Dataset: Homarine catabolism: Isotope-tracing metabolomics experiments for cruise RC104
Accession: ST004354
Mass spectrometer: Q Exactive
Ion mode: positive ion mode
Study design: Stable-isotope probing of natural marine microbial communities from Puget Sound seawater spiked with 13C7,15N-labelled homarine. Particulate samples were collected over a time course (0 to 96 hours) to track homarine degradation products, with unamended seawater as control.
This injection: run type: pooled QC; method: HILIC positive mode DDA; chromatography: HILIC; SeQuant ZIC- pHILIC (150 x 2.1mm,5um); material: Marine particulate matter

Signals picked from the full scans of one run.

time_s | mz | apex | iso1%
1226 | 289.9580 | 7.7e3 | -
1227 | 117.1025 | 9.5e3 | -
1228 | 178.0824 | 8.7e3 | -
1229 | 83.0380 | 1.7e4 | -
1229 | 197.9719 | 9.4e3 | -
1229 | 253.9521 | 8.6e3 | -
1231 | 415.9810 | 1.0e4 | -
1231 | 495.8828 | 7.6e3 | -
1232 | 123.0656 | 9.2e3 | -
1232 | 256.2632 | 8.6e3 | -
1232 | 181.1626 | 8.3e3 | -
1232 | 361.9189 | 7.8e3 | -
1232 | 203.9555 | 7.8e3 | -
1232 | 109.0763 | 7.8e3 | -
1234 | 165.0639 | 4.9e4 | -
1234 | 98.9845 | 8.1e3 | -
1235 | 198.0091 | 3.0e4 | -
1235 | 331.0106 | 9.6e3 | -
1235 | 300.9653 | 8.5e3 | -
1235 | 308.9901 | 8.2e3 | -
1237 | 236.9531 | 1.3e4 | -
1237 | 172.1524 | 1.2e4 | -
1237 | 222.9524 | 9.9e3 | -
1237 | 165.0303 | 8.7e3 | -
1238 | 558.9173 | 1.4e4 | -
1238 | 141.0050 | 9.9e3 | -
1238 | 96.0448 | 9.2e3 | -
1238 | 125.0470 | 8.6e3 | -
1239 | 392.2872 | 8.7e3 | -
1239 | 240.9854 | 8.6e3 | -
1241 | 103.0869 | 8.9e3 | -
1241 | 188.9232 | 8.1e3 | -
1242 | 186.9439 | 1.4e4 | -
1242 | 254.9987 | 9.3e3 | -
1242 | 543.9408 | 7.6e3 | -
1244 | 99.5315 | 2.1e4 | -
1244 | 255.9622 | 1.1e4 | -
1244 | 172.1160 | 9.0e3 | -
1245 | 273.2533 | 2.1e4 | -
1245 | 111.5410 | 8.6e3 | -
1245 | 122.9700 | 8.2e3 | -
1245 | 642.8870 | 7.6e3 | -
1246 | 99.9710 | 9.7e3 | -
1246 | 187.1263 | 8.3e3 | -
1246 | 88.0889 | 8.1e3 | -
1246 | 100.0509 | 7.9e3 | -
1246 | 290.2685 | 7.9e3 | -
1248 | 175.9898 | 8.3e3 | -
1248 | 470.9379 | 8.2e3 | -
1249 | 123.0154 | 9.5e3 | -
1249 | 89.0602 | 8.9e3 | -
1250 | 142.0479 | 1.6e4 | -
1250 | 74.0329 | 7.9e3 | -
1252 | 230.0844 | 1.0e4 | -
1253 | 158.1539 | 1.0e4 | -
1253 | 196.9752 | 8.3e3 | -
1253 | 436.3417 | 8.0e3 | -
1253 | 288.9999 | 7.7e3 | -
1254 | 88.0889 | 8.6e3 | -
1254 | 117.0661 | 8.2e3 | -
1256 | 91.0295 | 1.8e4 | -
1256 | 524.8964 | 9.1e3 | -
1256 | 329.9639 | 8.1e3 | -
1256 | 295.9777 | 8.0e3 | -
1256 | 244.0235 | 7.5e3 | -
1257 | 142.0479 | 1.7e4 | -
1257 | 123.3942 | 1.4e4 | -
1257 | 315.9991 | 8.4e3 | -
1257 | 213.2814 | 8.0e3 | -
1259 | 165.0638 | 4.4e4 | -
1259 | 81.5211 | 1.2e4 | -
1259 | 663.8606 | 1.1e4 | -
1260 | 286.9853 | 9.2e3 | -
1261 | 375.1158 | 7.5e3 | -
1263 | 222.1123 | 9.5e3 | -
1263 | 392.2870 | 8.8e3 | -
1264 | 206.9338 | 1.2e4 | -
1264 | 83.0393 | 1.1e4 | -
1264 | 434.9292 | 1.1e4 | -
1264 | 103.0869 | 8.7e3 | -
1266 | 236.0737 | 1.5e4 | -
1266 | 123.0152 | 9.1e3 | -
1266 | 181.9942 | 7.8e3 | -
1268 | 177.0545 | 1.8e4 | -
1268 | 167.0126 | 9.3e3 | -
1269 | 150.0266 | 7.6e3 | -
1271 | 73.5324 | 4.4e4 | -
1271 | 226.0530 | 7.5e3 | -
1272 | 416.9776 | 1.1e4 | -
1272 | 343.2952 | 7.7e3 | -
1274 | 279.1588 | 1.1e4 | -
1274 | 244.0236 | 9.2e3 | -
1274 | 308.9902 | 8.6e3 | -
1274 | 221.9867 | 7.7e3 | -
1275 | 154.0442 | 4.4e4 | -
1276 | 125.0470 | 1.1e4 | -
1276 | 104.0494 | 8.5e3 | -
1278 | 198.0091 | 3.5e4 | -
1278 | 165.0508 | 8.9e3 | -
1279 | 315.0035 | 7.7e3 | -
1280 | 123.3941 | 1.2e4 | -
1280 | 88.0889 | 8.5e3 | -
1280 | 642.8869 | 7.9e3 | -
1282 | 162.9290 | 1.2e4 | -
1282 | 269.9738 | 1.2e4 | -
1282 | 74.0331 | 1.1e4 | -
1282 | 301.9516 | 9.5e3 | -
1285 | 144.0309 | 8.8e3 | -
1285 | 141.0220 | 8.7e3 | -
1285 | 198.0009 | 7.7e3 | -
1286 | 169.0470 | 9.3e3 | -
1288 | 213.0984 | 2.5e4 | -
1288 | 311.9550 | 7.8e3 | -
1289 | 142.1226 | 7.9e3 | -
1289 | 308.9902 | 7.5e3 | -
1290 | 165.0639 | 4.8e4 | -
1290 | 498.9501 | 1.1e4 | -
1290 | 181.1627 | 8.6e3 | -
1293 | 142.0478 | 1.3e4 | -
1293 | 392.2871 | 9.9e3 | -
1293 | 286.9853 | 8.5e3 | -
1293 | 362.9271 | 7.7e3 | -
1295 | 230.0844 | 8.9e3 | -
1296 | 115.0949 | 9.5e3 | -
1298 | 165.0639 | 4.3e4 | -
1298 | 118.1228 | 9.8e3 | -
1298 | 242.9956 | 9.0e3 | -
1298 | 647.8832 | 8.9e3 | -
1298 | 280.0018 | 8.1e3 | -
1298 | 245.0197 | 7.9e3 | -
1298 | 253.9521 | 7.5e3 | -
1300 | 253.9646 | 3.3e4 | -
1300 | 123.3942 | 1.1e4 | -
1300 | 525.8927 | 8.7e3 | -
1300 | 98.9845 | 8.7e3 | -
1302 | 216.0052 | 1.1e4 | -
1302 | 102.0134 | 9.8e3 | -
1302 | 330.9751 | 7.9e3 | -
1303 | 358.2008 | 1.0e4 | -
1303 | 88.0891 | 9.6e3 | -
1303 | 104.0495 | 9.2e3 | -
1303 | 73.0778 | 8.6e3 | -
1304 | 303.9587 | 1.2e4 | -
1304 | 544.9373 | 9.3e3 | -
1306 | 195.9743 | 4.5e4 | -
1306 | 109.1015 | 8.1e3 | -
1306 | 415.9811 | 8.0e3 | -
1307 | 142.0479 | 1.5e4 | -
1307 | 343.2952 | 1.2e4 | -
1307 | 178.0824 | 1.1e4 | -
1307 | 88.0891 | 9.3e3 | -
1307 | 240.9855 | 9.2e3 | -
1309 | 166.0709 | 5.1e4 | -
1309 | 110.0603 | 9.7e3 | -
1309 | 172.1160 | 7.9e3 | -
1310 | 118.1228 | 8.5e3 | -
1310 | 214.9020 | 8.2e3 | -
1310 | 178.9627 | 7.7e3 | -
1310 | 436.3418 | 7.5e3 | -
1311 | 210.0582 | 1.4e4 | -
1311 | 168.0502 | 1.2e4 | -
1311 | 74.0330 | 9.3e3 | -
1311 | 185.0574 | 9.2e3 | -
1311 | 73.0782 | 8.6e3 | -
1311 | 375.1158 | 8.1e3 | -
1311 | 244.9344 | 8.0e3 | -
1313 | 142.0037 | 9.6e3 | -
1314 | 91.0295 | 1.4e4 | -
1314 | 226.1800 | 7.6e3 | -
1316 | 142.0479 | 1.4e4 | -
1316 | 244.0235 | 8.7e3 | -
1316 | 181.9942 | 7.8e3 | -
1316 | 161.1072 | 7.6e3 | -
1317 | 331.0105 | 1.1e4 | -
1317 | 123.0656 | 9.9e3 | -
1317 | 96.0448 | 9.5e3 | -
1317 | 199.9960 | 8.8e3 | -
1317 | 254.9987 | 8.6e3 | -
1317 | 268.9770 | 8.3e3 | -
1317 | 361.9190 | 8.0e3 | -
1317 | 495.8831 | 7.8e3 | -
1320 | 156.9826 | 2.6e4 | -
1320 | 123.3942 | 1.3e4 | -
1320 | 260.9972 | 7.6e3 | -
1322 | 165.0639 | 4.4e4 | -
1322 | 73.0781 | 1.0e4 | -
1322 | 339.3448 | 9.9e3 | -
1322 | 329.9640 | 9.2e3 | -
1323 | 142.0479 | 1.6e4 | -
1323 | 470.9380 | 8.4e3 | -
1323 | 122.9697 | 7.9e3 | -
1323 | 238.0347 | 7.6e3 | -
1324 | 229.1990 | 7.8e3 | -
1325 | 503.9107 | 1.2e4 | -
1327 | 301.9517 | 9.6e3 | -
1327 | 88.0891 | 8.1e3 | -
1328 | 195.9743 | 5.0e4 | -
1328 | 165.0639 | 4.0e4 | -
1328 | 91.0295 | 1.2e4 | -
1328 | 123.0158 | 8.3e3 | -
1328 | 242.9956 | 7.9e3 | -
1329 | 142.0480 | 1.6e4 | -
1329 | 98.9845 | 8.4e3 | -
1329 | 308.9902 | 7.7e3 | -
1331 | 156.9825 | 2.5e4 | -
1331 | 524.8964 | 7.8e3 | -
1331 | 394.0064 | 7.7e3 | -
1332 | 165.0639 | 4.5e4 | -
1332 | 390.9394 | 1.1e4 | -
1332 | 178.1225 | 9.1e3 | -
1332 | 104.0494 | 8.5e3 | -
1332 | 234.1851 | 8.2e3 | -
1334 | 259.0205 | 9.4e3 | -
1334 | 290.2687 | 8.0e3 | -
1335 | 115.0949 | 1.0e4 | -
1335 | 181.9943 | 8.9e3 | -
1337 | 93.0407 | 1.1e4 | -
1337 | 226.0530 | 8.4e3 | -
1337 | 226.1800 | 7.7e3 | -
1339 | 330.9750 | 1.0e4 | -
1339 | 315.9990 | 8.3e3 | -
1339 | 178.9627 | 7.9e3 | -
1341 | 503.9110 | 1.1e4 | -
1341 | 229.1990 | 1.0e4 | -
1342 | 324.2166 | 7.9e3 | -
1342 | 117.1024 | 7.8e3 | -
1344 | 142.0478 | 1.4e4 | -
1344 | 125.1074 | 1.0e4 | -
1345 | 97.0400 | 1.0e4 | -
1345 | 87.0558 | 7.7e3 | -
1345 | 76.0399 | 7.6e3 | -
1346 | 135.1016 | 1.5e4 | -
1346 | 115.0602 | 1.2e4 | -
1346 | 269.9738 | 8.2e3 | -
1348 | 543.9412 | 1.3e4 | -
1348 | 102.0134 | 9.0e3 | -
1348 | 196.9752 | 8.6e3 | -
1348 | 170.0964 | 7.5e3 | -
1349 | 178.0824 | 9.3e3 | -
1349 | 175.0535 | 8.3e3 | -
1349 | 358.2008 | 7.9e3 | -
1350 | 340.2672 | 2.2e4 | -
1350 | 256.2632 | 1.0e4 | -
1352 | 198.0092 | 3.7e4 | -
1352 | 164.0801 | 1.4e4 | -
1352 | 74.1012 | 8.7e3 | -
1353 | 164.0533 | 1.3e4 | -
1353 | 109.1015 | 9.2e3 | -
1353 | 88.0890 | 7.6e3 | -
1353 | 74.0929 | 7.5e3 | -
1354 | 142.0037 | 1.3e4 | -
1354 | 198.0067 | 8.1e3 | -
1356 | 123.1123 | 7.9e3 | -
1357 | 112.0759 | 1.3e4 | -
1357 | 145.1083 | 1.2e4 | -
1357 | 178.9627 | 9.9e3 | -
1357 | 123.0653 | 9.9e3 | -
1357 | 172.9583 | 8.0e3 | -
1358 | 156.9825 | 2.5e4 | -
1358 | 140.0167 | 1.0e4 | -
1358 | 144.0429 | 9.0e3 | -
1358 | 178.1225 | 7.6e3 | -
1360 | 89.0602 | 9.1e3 | -
1360 | 88.0890 | 9.0e3 | -
1360 | 73.0785 | 8.3e3 | -
1361 | 136.9708 | 1.6e4 | -
1361 | 123.0157 | 1.0e4 | -
1361 | 470.9377 | 8.8e3 | -
1361 | 252.1439 | 8.6e3 | -
1361 | 188.9233 | 8.3e3 | -
1363 | 214.9019 | 8.5e3 | -
1364 | 142.9963 | 1.2e4 | -
1364 | 161.1073 | 9.9e3 | -
1364 | 198.0008 | 8.9e3 | -
1364 | 87.0558 | 7.7e3 | -
1365 | 86.0799 | 1.4e4 | -
1365 | 304.9367 | 1.2e4 | -
1365 | 468.9049 | 9.1e3 | -
1365 | 240.9855 | 8.3e3 | -
1367 | 195.9743 | 4.8e4 | -
1367 | 76.0399 | 1.0e4 | -
1368 | 184.0373 | 1.2e4 | -
1368 | 169.0470 | 7.5e3 | -
1369 | 168.0501 | 1.4e4 | -
1369 | 254.9654 | 1.0e4 | -
1369 | 225.9840 | 9.2e3 | -
1369 | 390.9392 | 9.1e3 | -
1369 | 224.9872 | 8.6e3 | -
1371 | 245.0197 | 1.2e4 | -
1371 | 73.0781 | 9.1e3 | -
1371 | 145.0188 | 8.6e3 | -
1371 | 213.2817 | 8.1e3 | -
1372 | 198.0093 | 3.5e4 | -
1372 | 110.0603 | 1.0e4 | -
1372 | 98.9889 | 9.8e3 | -
1372 | 132.1019 | 9.7e3 | -
1372 | 260.9971 | 9.3e3 | -
1372 | 199.9960 | 9.1e3 | -
1373 | 123.0316 | 3.2e4 | -
1373 | 642.8865 | 8.4e3 | -
1375 | 74.0930 | 8.5e3 | -
1376 | 201.0300 | 1.7e4 | -
1376 | 123.0553 | 1.1e4 | -
1376 | 254.9987 | 9.3e3 | -
1376 | 544.9378 | 8.1e3 | -
1377 | 67.0423 | 2.4e4 | -
1377 | 308.9901 | 1.1e4 | -
1377 | 180.9975 | 9.3e3 | -
1379 | 156.9826 | 3.7e4 | -
1379 | 233.9803 | 3.7e4 | -
1379 | 523.8955 | 1.9e4 | -
1379 | 183.0323 | 1.3e4 | -
1379 | 361.9190 | 1.0e4 | -
1380 | 247.9830 | 3.7e4 | -
1380 | 239.9847 | 3.3e4 | -
1380 | 240.0141 | 1.2e4 | -
1380 | 117.0661 | 1.1e4 | -
1380 | 103.5512 | 1.0e4 | -
1380 | 179.0539 | 9.5e3 | -
1380 | 232.1138 | 8.6e3 | -
1380 | 141.0222 | 8.3e3 | -
1380 | 91.0295 | 8.3e3 | -
1380 | 74.0334 | 8.1e3 | -
1382 | 156.1495 | 1.9e4 | -
1382 | 543.9409 | 8.4e3 | -
1382 | 226.0530 | 7.8e3 | -
1383 | 137.0559 | 1.1e4 | -
1383 | 147.0077 | 1.0e4 | -
1385 | 167.0431 | 1.4e4 | -
1385 | 153.0505 | 1.3e4 | -
1385 | 123.0157 | 1.0e4 | -
1385 | 280.9986 | 8.6e3 | -
1385 | 90.0554 | 8.5e3 | -
1385 | 316.9952 | 8.5e3 | -
1385 | 105.0743 | 7.8e3 | -
1385 | 72.0854 | 7.7e3 | -
1386 | 200.0421 | 4.2e4 | -
1386 | 226.0212 | 3.8e4 | -
1386 | 558.9173 | 1.8e4 | -
1387 | 271.0078 | 3.1e4 | -
1387 | 270.0109 | 2.3e4 | -
1387 | 648.8846 | 1.3e4 | -
1387 | 106.0378 | 1.3e4 | -
1387 | 219.9707 | 1.0e4 | -
1387 | 178.0140 | 1.0e4 | -
1387 | 164.6117 | 8.7e3 | -
1387 | 257.9620 | 8.6e3 | -
1387 | 172.1160 | 8.5e3 | -
1389 | 203.9933 | 2.8e4 | -
1389 | 501.9132 | 2.5e4 | -
1389 | 141.1385 | 2.0e4 | -
1389 | 397.9706 | 1.8e4 | -
1389 | 123.3940 | 1.6e4 | -
1389 | 498.9144 | 1.3e4 | -
1389 | 394.0064 | 1.2e4 | -
1389 | 101.1077 | 8.6e3 | -
1389 | 234.1335 | 8.4e3 | -
1389 | 370.9904 | 7.9e3 | -
1389 | 142.0644 | 7.7e3 | -
1390 | 156.9825 | 3.8e4 | -
1390 | 412.9472 | 2.1e4 | -
1390 | 186.0359 | 2.0e4 | -
1390 | 312.0160 | 1.4e4 | -
1390 | 225.0372 | 1.0e4 | -
1390 | 158.1539 | 9.3e3 | -
1390 | 172.9583 | 9.3e3 | -
1390 | 309.9535 | 8.6e3 | -
1390 | 470.9378 | 7.6e3 | -
1392 | 649.8812 | 1.3e4 | -
1392 | 392.2871 | 1.3e4 | -
1392 | 315.0033 | 1.2e4 | -
1392 | 112.0508 | 1.1e4 | -
1392 | 241.0099 | 1.1e4 | -
1392 | 354.9774 | 8.9e3 | -
1392 | 199.1692 | 8.8e3 | -
1393 | 180.0728 | 1.8e4 | -
1393 | 168.0502 | 1.5e4 | -
1393 | 503.9107 | 1.5e4 | -
1393 | 647.8832 | 1.4e4 | -
1393 | 497.9179 | 1.4e4 | -
1393 | 183.0807 | 1.2e4 | -
1393 | 137.1154 | 1.0e4 | -
1393 | 119.9949 | 8.5e3 | -
1393 | 101.0382 | 8.1e3 | -
1394 | 334.0893 | 3.1e4 | -
1394 | 184.0373 | 1.1e4 | -
1394 | 519.8882 | 8.3e3 | -
1396 | 453.9738 | 1.7e4 | -
1396 | 123.0655 | 1.6e4 | -
1396 | 115.0591 | 1.4e4 | -
1396 | 436.3414 | 1.3e4 | -
1396 | 544.9376 | 1.2e4 | -
1396 | 138.9688 | 1.1e4 | -
1396 | 512.8947 | 1.1e4 | -
1396 | 269.9737 | 9.3e3 | -
1396 | 157.1335 | 8.3e3 | -
1397 | 414.9802 | 2.9e4 | 44
1397 | 214.9017 | 1.4e4 | -
1397 | 185.0575 | 1.3e4 | -
1397 | 230.0843 | 1.1e4 | -
